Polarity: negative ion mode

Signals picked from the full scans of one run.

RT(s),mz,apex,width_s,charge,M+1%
575,402.782,6.1e0,7,-,-
575,261.831,5.4e0,5,-,-
576,218.835,1.1e1,7,-,-
578,146.938,9.2e0,11,-,-
578,187.888,8.1e0,9,-,-
580,168.991,1.3e1,6,-,-
581,243.196,5.1e0,12,-,-
582,342.857,9.4e0,11,-,-
582,237.873,7.1e0,14,-,-
583,144.902,2.5e1,8,-,-
583,308.786,7.1e0,8,-,-
584,299.793,5.1e0,12,-,-
585,260.815,1.1e1,9,-,-
586,461.235,8.1e0,8,-,-
586,218.829,6.1e0,8,-,-
587,161.896,3.2e1,30,-,-
587,340.862,1.3e1,14,-,-
588,140.901,1.9e1,28,-,-
589,246.941,9.7e0,19,-,-
590,401.805,1.1e1,12,-,-
591,174.863,1.7e1,27,-,-
591,302.789,1.3e1,7,-,-
591,306.781,1.0e1,10,-,-
591,463.244,7.1e0,7,-,-
592,142.900,1.4e1,6,-,-
592,236.869,4.1e0,7,-,-
593,100.933,2.0e1,43,-,-
593,102.950,1.2e1,20,-,-
593,114.935,9.1e0,29,-,-
596,112.983,1.0e1,18,-,-
596,104.931,4.8e0,6,-,-
597,188.888,9.1e0,19,-,-
598,344.861,1.5e1,6,-,-
598,270.865,1.1e1,14,-,-
598,256.820,1.0e1,7,-,-
599,145.901,1.4e1,19,-,-
599,142.901,1.0e1,8,-,-
600,112.987,1.4e1,29,-,-
600,429.799,1.2e1,15,-,-
601,146.901,3.1e1,31,-,-
